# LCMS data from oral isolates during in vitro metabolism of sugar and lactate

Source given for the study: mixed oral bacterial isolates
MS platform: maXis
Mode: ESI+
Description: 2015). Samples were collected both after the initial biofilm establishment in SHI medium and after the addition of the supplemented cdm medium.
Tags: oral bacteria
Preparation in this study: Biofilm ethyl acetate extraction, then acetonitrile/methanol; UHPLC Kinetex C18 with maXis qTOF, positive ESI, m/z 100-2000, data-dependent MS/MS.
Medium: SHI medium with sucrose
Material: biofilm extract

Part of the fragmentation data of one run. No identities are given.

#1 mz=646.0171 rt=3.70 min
195.9882 (8) / 246.0931 (10) / 267.1114 (7) / 314.9264 (7) / 338.8661 (9) / 370.7220 (7) / 373.3445 (7) / 426.8209 (8) / 454.3477 (10) / 465.9502 (9) / 508.7527 (8) / 509.9685 (7) / 572.1475 (9) / 572.8561 (7) / 584.8604 (8) / 598.9238 (6) / 620.7084 (7) / 620.7629 (6) / 643.8806 (7) / 644.0106 (100) / 644.1149 (10) / 644.1343 (14)

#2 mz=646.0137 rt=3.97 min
330.9211 (7) / 339.2062 (6) / 376.8130 (7) / 391.1548 (6) / 460.8876 (6) / 465.1521 (6) / 468.7776 (9) / 470.7164 (6) / 478.8289 (6) / 507.1485 (5) / 517.3478 (4) / 522.7332 (4) / 534.7453 (7) / 544.2612 (6) / 547.4751 (7) / 550.8384 (10) / 559.9313 (5) / 575.8475 (10) / 620.2921 (8) / 644.0088 (100) / 644.1450 (7) / 646.0112 (6)

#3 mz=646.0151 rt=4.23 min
162.0891 (6) / 185.1306 (9) / 203.0975 (8) / 212.1510 (9) / 267.0655 (5) / 311.9731 (7) / 323.8926 (6) / 353.9112 (6) / 388.8853 (6) / 458.7899 (4) / 469.6943 (4) / 511.0052 (4) / 529.8146 (5) / 560.0436 (4) / 569.8333 (5) / 570.5833 (8) / 602.5428 (4) / 643.5366 (4) / 644.0114 (100) / 646.0057 (17)

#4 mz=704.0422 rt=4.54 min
223.0616 (13) / 283.0736 (7) / 325.1605 (9) / 333.8638 (11) / 412.7373 (10) / 432.8706 (13) / 466.8169 (5) / 494.8240 (10) / 496.8114 (7) / 527.1371 (14) / 564.2858 (7) / 571.0538 (6) / 608.6826 (9) / 622.5862 (7) / 643.8951 (7) / 644.0060 (100) / 644.1574 (9) / 645.0147 (22) / 646.0507 (6) / 647.0161 (8) / 648.6352 (9) / 678.8904 (8)

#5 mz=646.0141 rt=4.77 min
224.9388 (7) / 228.8854 (6) / 239.1940 (9) / 301.0320 (7) / 376.7818 (6) / 432.8083 (6) / 432.9944 (6) / 446.8656 (10) / 456.8716 (10) / 463.0490 (12) / 465.7736 (7) / 468.8159 (10) / 478.3936 (6) / 505.8820 (6) / 585.9417 (6) / 592.0782 (10) / 599.5847 (7) / 643.4357 (7) / 643.7938 (5) / 644.0112 (100) / 644.1620 (7) / 646.0150 (8)

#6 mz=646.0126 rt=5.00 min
164.9285 (7) / 216.8530 (6) / 268.9858 (7) / 290.8488 (5) / 331.2213 (5) / 350.1408 (8) / 351.0602 (6) / 359.2191 (5) / 391.1744 (5) / 438.6636 (6) / 450.1201 (6) / 457.1270 (5) / 480.9583 (6) / 543.0793 (6) / 551.0857 (5) / 561.8661 (8) / 568.6197 (5) / 597.6105 (6) / 633.8464 (4) / 637.4599 (6) / 644.0118 (100) / 646.0151 (5)

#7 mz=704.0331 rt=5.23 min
286.9597 (8) / 382.7476 (11) / 390.7851 (9) / 391.8941 (8) / 400.7545 (7) / 434.8249 (7) / 528.7493 (7) / 546.6705 (11) / 568.7522 (8) / 571.1677 (7) / 588.6975 (7) / 596.9788 (10) / 602.9335 (7) / 622.0803 (7) / 634.9720 (7) / 644.0093 (100) / 645.0085 (35) / 645.1718 (11) / 646.0043 (10) / 647.7089 (7) / 648.6705 (7) / 648.9490 (7)

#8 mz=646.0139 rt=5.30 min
181.9904 (8) / 231.0347 (7) / 304.8690 (12) / 313.2455 (9) / 334.7832 (7) / 348.7842 (6) / 368.7453 (6) / 392.2639 (8) / 395.0247 (6) / 404.0202 (7) / 410.2169 (8) / 413.2664 (6) / 465.1646 (9) / 507.7034 (6) / 530.7715 (8) / 543.1623 (7) / 588.6780 (8) / 602.1673 (6) / 639.2525 (6) / 642.2917 (7) / 644.0071 (100) / 646.0100 (9)

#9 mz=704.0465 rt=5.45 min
292.2064 (12) / 303.1535 (10) / 306.9587 (11) / 386.9241 (13) / 406.9584 (12) / 408.9981 (9) / 414.0387 (11) / 417.0129 (12) / 424.8474 (11) / 444.8720 (15) / 502.8867 (9) / 506.0030 (10) / 538.4242 (9) / 577.6662 (9) / 584.1581 (10) / 644.0088 (100) / 644.1119 (13) / 644.1977 (9) / 645.0120 (25) / 663.1440 (9) / 665.0035 (8) / 677.1304 (10)

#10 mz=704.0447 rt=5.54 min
277.9266 (12) / 284.9966 (7) / 298.0321 (8) / 304.1754 (10) / 409.9072 (8) / 457.7221 (12) / 476.1313 (8) / 508.9854 (7) / 523.0511 (11) / 548.6570 (7) / 577.6854 (7) / 583.0009 (7) / 602.0261 (7) / 610.7048 (10) / 629.1506 (13) / 633.7411 (11) / 644.0073 (100) / 644.1826 (11) / 645.0161 (10) / 664.7678 (10) / 665.8548 (9) / 669.0131 (8)

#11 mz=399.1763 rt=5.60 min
115.9591 (10) / 125.0616 (7) / 145.8522 (7) / 186.9636 (7) / 187.0696 (7) / 209.0615 (11) / 212.0788 (9) / 232.9180 (5) / 250.9816 (6) / 272.9483 (10) / 281.1271 (9) / 297.0617 (12) / 306.0677 (9) / 307.0005 (11) / 308.2242 (9) / 337.1736 (8) / 356.9919 (10) / 358.2702 (5) / 380.0418 (5) / 387.0179 (8) / 393.9667 (7) / 399.1767 (100)

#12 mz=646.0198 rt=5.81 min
110.9707 (11) / 189.1226 (7) / 247.8799 (7) / 307.9417 (8) / 329.6927 (9) / 379.1124 (6) / 379.7706 (6) / 385.8105 (7) / 401.0053 (8) / 402.2164 (12) / 422.8708 (7) / 426.8041 (7) / 441.4825 (9) / 489.6595 (12) / 505.7929 (10) / 549.9196 (6) / 552.5145 (7) / 571.0444 (6) / 593.8212 (7) / 632.2209 (7) / 637.5201 (8) / 644.0093 (100)
